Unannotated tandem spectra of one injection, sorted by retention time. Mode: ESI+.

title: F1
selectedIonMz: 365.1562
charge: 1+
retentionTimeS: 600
mz_array: [99.0430,100.9889,132.0783,145.0167,162.0726,189.0431,190.0443,195.0329,202.1036,215.0572,233.0708,234.0731,243.1428,277.0943,288.8016,321.1183,347.1622,365.1561]
intensity_array: [6,8,4,14,5,19,4,3,3,8,16,8,7,3,4,4,5,100]

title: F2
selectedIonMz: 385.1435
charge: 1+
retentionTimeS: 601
mz_array: [64.9697,99.0432,107.0075,171.1259,171.1503,174.1082,211.9740,214.0052,216.1232,219.0188,223.8673,234.1725,239.1493,285.1781,317.1555,319.1075,355.1706,385.1408]
intensity_array: [7,4,12,7,4,5,6,4,4,7,9,14,3,4,4,5,6,100]

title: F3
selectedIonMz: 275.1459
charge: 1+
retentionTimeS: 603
mz_array: [81.0690,88.0412,96.9963,98.0936,139.0213,143.0418,143.0732,145.0448,171.0296,173.0493,191.1102,194.1543,202.1048,212.1631,230.1745,252.8254,258.1021,275.1456]
intensity_array: [18,17,16,12,11,15,13,17,18,28,10,10,37,14,50,19,6,100]

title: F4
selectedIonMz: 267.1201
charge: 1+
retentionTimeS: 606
mz_array: [60.0422,102.0911,111.0053,113.9620,114.8650,116.0499,117.0534,123.0398,133.0321,137.9842,151.1371,151.8427,179.1053,191.1522,209.0760,211.0923,221.1171,267.1191]
intensity_array: [14,12,31,25,13,46,14,30,24,11,5,5,20,10,100,29,32,49]

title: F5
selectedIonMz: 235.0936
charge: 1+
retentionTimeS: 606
mz_array: [93.0661,108.0782,110.9858,123.0454,132.8840,137.0251,140.9622,143.0838,146.0519,146.0945,150.9102,179.0670,191.0370,192.8533,194.9240,202.1066,229.1242,235.0932]
intensity_array: [41,65,41,50,25,47,40,55,48,100,16,16,35,58,22,44,34,68]

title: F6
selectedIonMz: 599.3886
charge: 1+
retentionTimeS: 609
mz_array: [102.0911,103.0935,123.1155,217.1265,242.1233,246.1301,380.8776,385.2650,434.9867,464.0639,468.8667,475.7142,535.7128,566.6622,577.7645,581.9849,582.8975,599.3881]
intensity_array: [37,12,19,13,7,10,3,5,9,6,7,4,4,4,8,4,6,100]

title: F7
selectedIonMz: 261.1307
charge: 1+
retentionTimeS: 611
mz_array: [85.0746,95.9652,99.0432,102.0563,102.0885,113.9075,120.0639,120.0776,123.1178,128.1054,152.1410,173.0553,176.8681,185.1032,214.1791,215.1837,246.1442,261.1331]
intensity_array: [32,22,12,21,11,13,22,17,35,11,14,33,10,19,10,9,12,100]

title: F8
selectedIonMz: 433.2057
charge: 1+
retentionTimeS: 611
mz_array: [63.9707,123.1146,145.0608,150.9469,158.0622,182.1541,202.1039,206.0849,247.8829,251.9917,258.1452,264.1908,320.7107,328.7089,344.8383,399.0603,415.7805,433.2039]
intensity_array: [2,15,2,6,11,5,3,4,6,1,8,2,5,9,2,9,2,100]

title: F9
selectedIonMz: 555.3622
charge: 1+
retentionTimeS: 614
mz_array: [121.0275,140.1420,158.9617,167.1624,216.1212,217.1293,270.1284,295.0130,298.2014,318.7814,341.2376,352.8837,412.8202,417.2300,496.6985,507.8223,511.8233,555.3625]
intensity_array: [6,7,14,6,40,9,6,6,33,5,19,6,5,6,13,7,10,100]

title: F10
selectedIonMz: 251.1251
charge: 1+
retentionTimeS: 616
mz_array: [81.0694,81.0973,93.9711,97.0517,123.0793,123.1145,151.0352,154.0872,169.9030,203.1093,203.1522,205.0791,219.0970,222.1046,227.1400,234.9323,235.0284,251.1242]
intensity_array: [88,7,19,40,39,14,18,13,16,41,5,13,30,25,7,28,40,100]

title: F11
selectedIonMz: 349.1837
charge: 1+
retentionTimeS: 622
mz_array: [84.0423,87.0416,102.0889,116.0454,123.1150,129.1062,159.0295,195.0317,195.0882,228.1223,230.9592,273.0701,291.1166,293.8056,302.9119,319.1618,349.1826]
intensity_array: [2,14,4,3,4,6,3,12,1,3,4,3,1,1,6,2,100]

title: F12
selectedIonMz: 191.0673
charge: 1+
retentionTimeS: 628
mz_array: [65.0372,66.0181,76.9810,77.0042,77.0195,98.0684,100.0361,100.0871,101.0232,122.0378,122.9686,123.0306,159.1037,159.2030,176.1395,176.1889,176.2167,180.8254]
intensity_array: [65,24,89,8,5,18,100,4,40,32,33,12,7,11,46,9,5,6]

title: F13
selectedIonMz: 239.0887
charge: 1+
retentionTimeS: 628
mz_array: [69.0697,99.9064,124.0838,125.0948,133.0648,135.9686,136.8809,152.9979,156.0999,171.0098,172.8614,193.0806,194.0838,211.1057,214.0567,221.0670,221.9759,233.2128]
intensity_array: [39,49,67,23,48,13,100,18,40,42,11,42,33,46,28,49,10,8]

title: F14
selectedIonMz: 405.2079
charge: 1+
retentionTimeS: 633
mz_array: [102.0902,117.0705,123.1156,124.1195,187.0756,203.1056,250.1542,273.9587,280.0098,303.1411,316.1733,339.1330,347.1669,348.1686,349.1780,369.8223,393.9724,405.2074]
intensity_array: [3,4,2,5,2,2,4,2,2,3,2,2,69,8,9,2,3,100]

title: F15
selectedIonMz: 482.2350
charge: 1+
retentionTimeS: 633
mz_array: [84.0803,102.0906,110.0927,123.1179,133.0475,166.1559,167.1610,233.0700,298.2017,300.2091,315.1685,328.2098,329.2167,330.0002,353.7511,437.0145,463.7628,482.2302]
intensity_array: [69,25,15,29,43,13,31,13,100,19,35,65,22,12,22,13,20,60]

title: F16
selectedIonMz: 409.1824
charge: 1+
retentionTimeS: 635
mz_array: [84.0819,145.0151,181.9820,190.0469,202.1047,216.0302,240.1658,277.0929,293.1316,303.1120,355.0063,359.0652,379.1772,380.1987,391.0856,391.1928,392.1844,409.1837]
intensity_array: [7,10,8,6,16,5,8,18,7,21,9,8,9,8,8,9,5,100]

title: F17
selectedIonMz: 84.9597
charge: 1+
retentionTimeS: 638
mz_array: [60.0820,62.2211,75.2950,76.2550,84.9588]
intensity_array: [19,23,19,8,100]

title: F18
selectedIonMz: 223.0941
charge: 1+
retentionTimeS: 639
mz_array: [69.0702,69.0947,86.9481,97.9443,98.9527,138.9685,141.9325,143.1606,146.9133,149.0233,164.0928,184.0043,192.1037]
intensity_array: [80,6,15,66,77,100,74,15,98,62,45,13,24]

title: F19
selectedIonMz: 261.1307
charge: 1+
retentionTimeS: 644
mz_array: [80.9479,80.9754,95.0192,95.0840,96.9587,96.9741,102.0902,108.0824,108.1041,134.0591,138.0896,140.9604,193.0818,223.2737,226.8480,237.0000,251.2752,261.1299]
intensity_array: [16,1,6,6,7,2,13,7,1,23,6,12,17,1,7,10,2,100]

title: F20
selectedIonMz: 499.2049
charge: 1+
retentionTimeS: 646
mz_array: [84.9892,187.0264,189.0391,199.1509,203.0561,226.9490,233.0726,261.0884,321.1185,349.1535,358.4324,409.1722,453.2014,453.2891,453.9731,454.2010,454.9369,454.9942]
intensity_array: [2,3,9,2,5,6,13,5,8,10,5,4,100,4,2,24,4,4]

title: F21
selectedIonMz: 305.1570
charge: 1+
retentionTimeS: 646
mz_array: [63.9875,73.0281,82.9450,101.0241,120.9572,125.0449,144.0614,168.1055,168.1379,206.0573,216.1218,232.9416,233.0703,238.8526,260.1094,276.1001,290.1472,305.1571]
intensity_array: [23,24,17,9,19,10,8,8,29,21,14,13,13,18,19,15,12,100]

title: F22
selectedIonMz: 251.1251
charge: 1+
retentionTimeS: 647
mz_array: [83.0472,99.0451,129.1083,129.1550,166.1015,166.1220,166.2005,189.1422,190.0059,193.0852,195.0967,207.1819,209.9318,219.0966,235.1782,235.2893,244.1458,251.1281]
intensity_array: [16,36,85,5,9,28,7,41,48,40,100,26,6,13,24,21,8,34]

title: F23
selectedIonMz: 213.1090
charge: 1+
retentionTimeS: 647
mz_array: [74.0612,85.0625,85.0855,95.0842,96.9632,97.0168,102.0881,109.0295,109.0632,111.0434,123.1143,140.9165,159.0922,159.1259,159.1434,159.7980,168.2114,169.0785]
intensity_array: [54,48,5,71,100,3,68,82,47,58,73,43,65,7,6,3,11,11]

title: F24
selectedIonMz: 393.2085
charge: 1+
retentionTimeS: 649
mz_array: [81.0662,96.9221,101.1341,123.1168,147.0242,247.1341,280.0268,283.1765,284.1870,289.1014,292.1860,311.1403,327.0768,340.8488,375.0387,377.2104,377.2395,393.2081]
intensity_array: [12,20,6,9,9,7,7,12,25,6,5,8,8,4,12,7,9,100]

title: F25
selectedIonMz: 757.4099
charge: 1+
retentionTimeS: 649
mz_array: [202.1053,216.1203,260.1092,499.2993,500.1944,544.2838,593.0596,621.1055,626.8007,633.9825,681.4804,703.6389,712.5504,714.5331,724.5757,740.9253,741.5383,757.4076]
intensity_array: [13,13,11,8,2,3,3,3,4,13,4,4,6,5,4,13,4,100]

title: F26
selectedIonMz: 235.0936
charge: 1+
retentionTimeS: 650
mz_array: [66.9503,79.0512,85.0630,123.0406,138.0292,150.0261,157.8958,157.9643,158.9735,158.9947,159.0207,162.9643,178.0138,194.0452,195.9163,203.1087,203.1485,203.1627]
intensity_array: [15,67,20,56,31,17,100,11,99,16,5,77,57,73,19,58,10,6]

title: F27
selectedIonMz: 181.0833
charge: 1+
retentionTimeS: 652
mz_array: [67.0547,67.9337,71.0374,93.9742,96.9722,97.9349,97.9680,98.0106,98.9329,109.9696,120.9521,120.9999,124.9538,138.9848,140.9561,158.9704,163.9720,167.0919]
intensity_array: [32,2,4,8,7,11,100,4,12,19,7,3,15,5,8,12,9,3]

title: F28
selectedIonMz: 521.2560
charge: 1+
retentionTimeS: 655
mz_array: [80.9477,102.0906,199.0686,208.1315,217.1254,240.8902,260.1129,331.0571,414.2365,437.2347,453.4673,460.9352,475.1863,475.7016,475.7208,476.1879,491.1513,521.2541]
intensity_array: [7,4,3,2,2,4,2,3,2,2,2,2,11,3,2,5,2,100]

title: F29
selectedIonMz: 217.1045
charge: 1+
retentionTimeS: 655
mz_array: [98.1368,99.0425,106.0750,106.0962,120.9745,123.0814,123.1357,130.8873,136.9293,136.9783,141.0727,141.0991,174.0999,174.1582,208.9210]
intensity_array: [3,35,38,6,3,68,3,26,100,6,46,8,100,7,48]

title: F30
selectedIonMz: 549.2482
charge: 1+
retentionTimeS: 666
mz_array: [89.0600,112.9899,133.0834,369.1378,415.0100,419.7461,423.9376,479.6655,481.2592,481.3446,481.7530,482.2634,482.5779,483.2633,503.2416]
intensity_array: [4,4,4,3,2,4,2,4,100,3,5,32,2,12,14]

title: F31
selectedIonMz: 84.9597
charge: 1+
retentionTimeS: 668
mz_array: [80.2403]
intensity_array: [100]

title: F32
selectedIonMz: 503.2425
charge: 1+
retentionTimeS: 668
mz_array: [133.0811,161.0424,239.0863,243.1172,283.1122,287.1449,296.0829,309.1289,369.0636,389.9325,413.8006,414.8255,421.3784,443.2186,457.0550,461.2547,487.1706,503.2418]
intensity_array: [5,4,13,11,24,5,5,20,5,4,8,5,6,6,10,7,8,100]

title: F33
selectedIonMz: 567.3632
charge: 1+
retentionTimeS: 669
mz_array: [84.0796,123.1152,202.1032,284.1805,285.1781,285.2052,370.1324,386.9500,389.1721,423.7798,473.9144,480.7214,481.9909,485.2814,485.3008,486.2834,523.1954,567.3608]
intensity_array: [5,7,6,7,4,11,8,4,2,4,6,4,5,7,6,5,7,100]

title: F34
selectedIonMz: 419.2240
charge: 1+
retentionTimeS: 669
mz_array: [84.0789,100.0733,123.0112,132.0566,172.9555,246.1331,281.0632,282.7608,303.1397,325.7214,332.8513,350.1859,354.9257,361.1815,361.2439,363.1767,416.7992,419.2262]
intensity_array: [24,15,5,13,22,15,20,11,69,7,11,7,8,37,21,4,5,100]

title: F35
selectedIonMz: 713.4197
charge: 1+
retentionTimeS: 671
mz_array: [67.9090,80.9465,216.1225,217.1247,219.7579,225.1225,245.1459,298.2014,304.8936,494.0036,499.2939,561.9646,582.6891,607.9529,654.1449,654.4377,664.1536,713.4200]
intensity_array: [4,7,35,6,3,5,10,7,5,3,7,6,4,6,3,3,5,100]

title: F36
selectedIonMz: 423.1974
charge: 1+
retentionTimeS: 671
mz_array: [100.0751,107.9654,118.0851,199.1492,220.9314,224.8634,242.8751,247.0840,273.1077,278.8904,278.9744,316.7814,335.2166,378.9736,380.1818,384.0349,391.1882,423.2013]
intensity_array: [38,33,36,23,52,55,21,40,39,64,21,34,21,24,41,35,19,100]

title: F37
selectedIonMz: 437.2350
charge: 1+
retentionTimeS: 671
mz_array: [129.1014,149.1035,194.1171,202.1081,219.1651,237.1301,243.0819,272.8853,277.0919,280.1712,305.0242,312.3676,314.8815,327.3443,346.3178,379.1686,422.1421,437.2355]
intensity_array: [24,3,13,16,3,10,4,9,9,5,10,3,4,4,2,4,6,100]

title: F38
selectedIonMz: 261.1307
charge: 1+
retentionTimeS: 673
mz_array: [91.0541,91.0977,99.0434,131.0443,142.0278,160.8685,166.9750,201.8610,207.1171,212.9505,218.1617,218.2156,245.7558,247.1775,247.2587,249.0434,249.0837,261.1297]
intensity_array: [20,1,18,6,4,4,7,7,3,9,18,1,4,29,1,14,1,100]

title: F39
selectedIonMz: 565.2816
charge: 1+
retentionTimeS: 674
mz_array: [120.0885,166.1586,226.9438,247.0342,335.0370,407.9565,412.8362,475.1937,481.2541,485.2847,486.2821,491.8983,497.2339,519.2031,520.2044,530.6671,548.8464,565.2816]
intensity_array: [1,6,3,4,3,1,2,2,1,7,2,1,1,10,2,3,2,100]

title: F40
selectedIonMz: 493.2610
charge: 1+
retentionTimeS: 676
mz_array: [123.0419,216.1231,259.0591,265.1012,349.1729,354.0058,426.1099,433.1999,435.2192,436.2211,436.3251,436.3478,437.2345,457.1336,475.9281,478.0976,490.0557,493.2602]
intensity_array: [5,1,1,2,2,2,1,4,35,11,1,1,4,1,1,2,1,100]

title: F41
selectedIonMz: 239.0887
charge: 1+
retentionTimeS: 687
mz_array: [62.9568,69.0247,81.0721,85.0279,85.0598,96.9585,114.9095,123.0975,124.1179,126.9731,140.0760,140.1009,147.0122,174.9094,177.0905,179.1063,180.7946,239.0891]
intensity_array: [6,6,28,89,9,42,26,32,56,17,52,10,53,40,24,13,6,100]

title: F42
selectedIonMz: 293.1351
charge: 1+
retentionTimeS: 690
mz_array: [84.9598,86.9512,88.9510,95.0331,102.0879,117.0919,133.0833,142.1210,166.0860,173.1324,185.0340,191.0694,225.1342,235.0248,237.1051,251.1227,275.1260,293.1345]
intensity_array: [27,19,36,22,5,31,12,11,9,42,24,19,31,22,57,5,33,100]

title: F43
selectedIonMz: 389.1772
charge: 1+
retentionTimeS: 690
mz_array: [84.0818,90.9740,96.0862,123.1143,167.0436,172.1020,176.0913,266.9529,269.8734,284.1851,301.1196,319.1667,330.0523,331.1692,332.1728,343.1999,355.8187,389.1775]
intensity_array: [5,3,3,2,4,2,3,2,3,3,2,2,4,5,3,2,3,100]

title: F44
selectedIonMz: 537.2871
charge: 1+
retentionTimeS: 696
mz_array: [87.0436,90.9731,97.0277,120.0570,123.1175,152.0547,184.1707,256.1589,285.0176,303.0973,323.1482,329.1544,363.0530,417.0401,425.1222,454.7887,479.2456,537.2875]
intensity_array: [3,5,3,2,3,2,3,2,2,4,2,4,2,2,2,2,12,100]

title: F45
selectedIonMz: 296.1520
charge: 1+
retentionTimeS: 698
mz_array: [99.9583,111.0415,125.0185,129.0410,133.0632,148.0737,177.0295,183.8614,191.1302,195.1314,202.1045,209.9951,217.1159,232.1668,237.1133,253.1270,265.0995,279.1513]
intensity_array: [33,100,76,58,47,25,60,32,41,40,26,49,33,23,49,40,46,39]

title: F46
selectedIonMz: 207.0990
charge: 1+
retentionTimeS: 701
mz_array: [69.0701,69.0956,84.9602,84.9767,84.9956,85.0104,110.0934,112.9671,120.9533,121.0629,121.1086,148.9457,148.9997,176.9076,176.9842]
intensity_array: [71,5,93,22,4,4,42,43,56,100,4,66,4,79,3]

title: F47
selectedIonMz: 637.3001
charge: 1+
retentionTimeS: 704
mz_array: [131.0699,131.1170,362.9212,434.8729,463.8150,568.1056,569.3134,569.4422,569.9658,570.1592,570.3159,570.8209,570.9255,571.3184,591.2851,592.3079,601.5392,603.2472]
intensity_array: [6,5,3,3,8,4,100,2,3,2,54,2,3,14,5,4,4,6]

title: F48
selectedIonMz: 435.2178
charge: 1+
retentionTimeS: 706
mz_array: [90.9766,107.0090,196.1316,214.0866,240.8797,249.0804,280.0080,281.0135,341.9428,347.1652,354.8460,357.7598,368.9196,377.1554,381.0180,383.0156,420.7478,435.2194]
intensity_array: [6,7,2,2,4,2,10,1,2,2,2,1,3,3,4,3,2,100]

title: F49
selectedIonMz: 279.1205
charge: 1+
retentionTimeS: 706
mz_array: [71.0486,84.9601,85.0640,102.0880,109.1009,123.0414,136.0613,149.0549,160.0960,179.0699,191.0667,191.1013,192.0724,233.1114,234.1118,234.8195,239.0553,279.1179]
intensity_array: [39,29,30,10,19,17,11,46,7,33,39,65,38,10,7,20,13,100]

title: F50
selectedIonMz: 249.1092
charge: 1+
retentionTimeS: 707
mz_array: [115.0305,115.0768,120.0794,130.9694,130.9906,131.0838,142.1216,157.9709,160.9039,161.0761,161.0945,175.9489,193.0147,195.9908,217.8848,232.0993,233.1131,234.1862]
intensity_array: [95,6,45,54,6,16,62,9,18,7,45,8,100,20,38,78,32,51]

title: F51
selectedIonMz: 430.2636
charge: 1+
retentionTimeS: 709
mz_array: [83.0471,87.0435,87.0845,88.0484,89.0584,103.0400,115.9552,133.0853,158.9621,226.9494,228.1938,241.0236,273.0646,311.1079,315.1060,315.3559,374.1535,430.2612]
intensity_array: [7,100,3,7,12,4,5,22,10,4,5,4,3,3,8,7,4,3]

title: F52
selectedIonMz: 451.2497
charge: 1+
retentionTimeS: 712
mz_array: [130.0498,183.0673,184.1332,203.0580,221.0207,242.0210,249.9134,326.2772,338.1776,363.1133,365.1586,375.9796,388.2722,393.2166,421.1788,423.1878,449.1985,451.2487]
intensity_array: [4,5,7,2,5,8,6,5,5,6,9,5,2,9,14,2,3,100]

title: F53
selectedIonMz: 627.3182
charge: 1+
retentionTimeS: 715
mz_array: [80.9480,116.0174,218.9243,297.1666,380.8509,425.7800,434.7845,446.9029,448.1503,463.2487,493.9274,513.4127,538.1044,553.7628,581.3395,583.1237,583.7764,627.3181]
intensity_array: [4,1,3,1,2,2,2,1,1,2,3,3,3,3,3,1,3,100]

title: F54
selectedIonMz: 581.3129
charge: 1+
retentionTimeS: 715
mz_array: [81.0498,166.1579,177.1085,255.9801,364.1583,392.1618,430.2798,433.8712,442.9273,484.1489,517.8174,523.2692,525.0844,525.2753,562.9905,564.2988,579.3538,581.3136]
intensity_array: [2,4,5,5,4,2,3,1,2,3,2,6,1,2,3,1,1,100]

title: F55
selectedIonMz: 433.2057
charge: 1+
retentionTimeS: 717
mz_array: [90.0620,127.0713,131.0686,152.0370,184.1335,202.9670,271.1455,295.0529,309.7732,310.8472,321.1633,345.1515,363.1969,365.8869,393.0043,399.7994,415.1348,433.2021]
intensity_array: [4,6,1,3,5,2,2,2,2,2,1,7,3,2,1,3,2,100]

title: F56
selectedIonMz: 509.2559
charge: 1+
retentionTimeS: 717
mz_array: [123.0102,184.1683,217.1039,303.1355,348.0686,382.9370,415.2790,435.2040,442.1824,444.9507,452.0207,462.7369,464.9458,467.3473,493.2278,493.2604,493.9011,509.2554]
intensity_array: [3,2,1,2,3,1,1,2,2,1,1,1,1,1,2,2,2,100]

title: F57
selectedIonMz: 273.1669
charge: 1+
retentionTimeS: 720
mz_array: [70.0660,76.0752,90.9751,99.0285,111.0104,111.0422,112.9906,136.9282,137.0943,141.1448,141.9872,154.8783,160.0956,165.0880,174.0770,183.0992,206.8783,273.1664]
intensity_array: [12,7,11,7,10,4,5,3,4,3,8,8,3,3,7,4,3,100]

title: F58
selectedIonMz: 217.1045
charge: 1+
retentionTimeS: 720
mz_array: [83.0458,84.9748,113.0595,114.0903,132.9715,133.9717,134.9719,135.0048,136.0876,136.9246,137.0956,137.1451,145.0139,160.9895,161.0320,201.1345,202.0603,217.1047]
intensity_array: [36,6,100,74,25,28,90,10,27,46,65,6,13,85,4,74,96,6]

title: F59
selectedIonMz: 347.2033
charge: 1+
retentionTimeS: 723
mz_array: [80.9471,99.0535,145.0164,189.0438,215.0574,219.8824,233.0689,234.0741,256.8442,259.0829,272.0059,277.0929,289.7943,318.1606,318.6655,321.1213,331.1744,347.2026]
intensity_array: [5,3,12,22,9,6,13,4,4,9,6,12,5,3,11,14,11,100]

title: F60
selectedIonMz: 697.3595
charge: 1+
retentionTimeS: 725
mz_array: [243.1091,255.9314,396.4857,405.0223,417.2114,505.0149,580.1855,607.1481,611.9545,615.3550,642.9722,650.7949,651.2793,652.7924,653.2818,662.2683,662.8531,697.3616]
intensity_array: [6,3,4,20,3,6,3,3,12,2,4,5,3,3,4,13,4,100]

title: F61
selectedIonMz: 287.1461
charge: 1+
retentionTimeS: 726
mz_array: [69.0694,84.9591,109.0631,137.0787,170.0521,172.8574,183.0566,201.8850,206.8428,225.1373,243.9864,245.1532,269.8730,271.0412,271.1491,271.1780,271.2092,287.1481]
intensity_array: [15,17,10,6,12,5,13,13,4,14,8,12,39,43,6,13,4,100]

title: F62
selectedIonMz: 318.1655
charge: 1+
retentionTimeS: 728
mz_array: [102.0893,123.9698,145.0492,150.0905,160.0714,164.9315,175.8645,175.8891,176.0163,187.0563,199.0624,219.0196,233.1061,258.1654,259.0849,286.1989,302.1992,318.1659]
intensity_array: [68,19,62,30,26,15,63,17,31,50,19,36,22,46,40,16,17,100]

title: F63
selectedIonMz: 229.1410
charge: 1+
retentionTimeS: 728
mz_array: [62.0583,62.0795,62.0923,80.0556,84.9596,90.0538,90.0943,112.0493,124.0826,124.1248,125.8930,156.8878,156.9158,170.1156,172.0709,174.1260,190.9400,229.1391]
intensity_array: [100,10,7,21,32,77,5,64,46,3,64,41,5,24,4,33,15,71]

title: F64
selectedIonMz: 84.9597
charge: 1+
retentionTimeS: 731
mz_array: [66.0163,66.1170,81.9364]
intensity_array: [15,18,100]

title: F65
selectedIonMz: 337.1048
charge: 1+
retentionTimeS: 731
mz_array: [67.0147,68.0190,69.0682,73.0645,89.0599,89.0997,90.0642,111.0406,122.0618,133.0856,134.0871,156.0998,177.1116,179.1162,209.0770,290.1436,293.1511,315.1513]
intensity_array: [15,4,5,6,100,4,6,4,4,20,3,3,8,3,3,4,4,7]

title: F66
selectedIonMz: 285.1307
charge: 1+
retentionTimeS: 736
mz_array: [67.0150,73.0278,89.0569,90.9666,117.0212,145.0650,180.8684,183.0969,196.9187,209.1143,211.0587,211.0938,215.1240,216.1237,239.0611,242.1747,267.1557,285.1275]
intensity_array: [45,23,100,30,67,37,17,73,26,78,77,40,91,58,28,18,50,80]

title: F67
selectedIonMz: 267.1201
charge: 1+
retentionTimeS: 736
mz_array: [61.9198,123.0810,123.1182,144.8556,145.0653,151.0775,151.1208,156.1001,167.9118,173.0634,174.8760,193.0808,193.0947,204.9011,212.1261,233.1651,250.2016,267.1176]
intensity_array: [14,80,65,10,43,100,7,13,53,34,41,69,23,27,63,71,42,12]

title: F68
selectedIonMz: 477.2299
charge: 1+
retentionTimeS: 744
mz_array: [87.0418,232.0103,251.9971,254.9839,291.9190,298.1665,311.1013,316.1499,346.0687,347.1476,349.1427,391.0340,419.2229,419.7567,444.7980,449.2496,461.2990,477.2306]
intensity_array: [6,10,3,8,2,5,5,3,4,6,4,5,14,4,4,5,3,100]

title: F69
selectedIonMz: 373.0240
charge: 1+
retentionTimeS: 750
mz_array: [73.0642,84.0815,193.1249,244.0925,250.9850,252.9773,253.1300,254.1321,262.8811,265.0296,274.8918,284.1579,289.0857,308.3822,330.9906,338.9388,346.1498,373.0221]
intensity_array: [10,12,26,16,14,14,92,11,13,30,21,19,10,27,15,7,10,100]

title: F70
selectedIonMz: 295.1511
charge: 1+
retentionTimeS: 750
mz_array: [62.0573,62.0722,84.9584,87.0421,123.0779,125.0158,145.0452,168.1028,190.1288,202.1057,223.0943,252.1598,259.0913,261.0331,263.1582,266.1399,277.1505,295.1542]
intensity_array: [82,15,25,43,31,100,56,29,67,56,59,48,34,51,37,26,38,70]

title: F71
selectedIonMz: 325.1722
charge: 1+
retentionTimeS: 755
mz_array: [85.9991,87.0422,89.0596,97.9897,127.0719,130.1601,137.0543,138.1380,177.0191,197.0764,209.8517,213.9854,217.1216,230.2325,250.9114,281.0952,285.8260,307.1527]
intensity_array: [24,37,100,14,20,16,32,14,25,15,33,20,14,15,30,43,17,33]

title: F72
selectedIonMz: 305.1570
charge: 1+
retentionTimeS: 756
mz_array: [69.0683,73.0265,86.9739,87.0436,146.0605,147.0416,149.0616,189.0719,191.0777,194.9903,214.9143,215.0617,227.0588,249.0430,249.1075,261.0446,289.1417,305.1548]
intensity_array: [11,12,8,9,3,4,10,13,14,7,3,5,6,5,9,3,8,100]

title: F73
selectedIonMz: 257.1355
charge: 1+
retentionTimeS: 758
mz_array: [67.0520,69.0323,73.0865,85.0658,97.0168,123.0658,133.0634,133.0988,180.9127,202.1072,207.1326,210.0644,212.0602,214.9932,218.0508,222.1073,240.0747,257.1346]
intensity_array: [17,11,2,2,3,7,3,5,6,7,10,10,14,10,8,3,7,100]

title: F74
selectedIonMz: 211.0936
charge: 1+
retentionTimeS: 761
mz_array: [85.9439,90.9061,90.9314,106.0760,109.0982,109.1369,111.0763,114.1274,115.0341,115.0648,125.0106,132.9905,137.0462,147.0667,152.9787,155.1405,165.0588,196.0705]
intensity_array: [14,77,10,34,100,8,33,42,93,8,8,27,24,40,40,51,40,97]

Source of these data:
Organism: Homo sapiens
MS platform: 6540 Q-TOF LC/MS
Sample: time: 16 h; treatment: anti-CD3/CD28 antibodies; material: MAIT cells (CD161+ TCR Va7.2+), intracellular extract
Title: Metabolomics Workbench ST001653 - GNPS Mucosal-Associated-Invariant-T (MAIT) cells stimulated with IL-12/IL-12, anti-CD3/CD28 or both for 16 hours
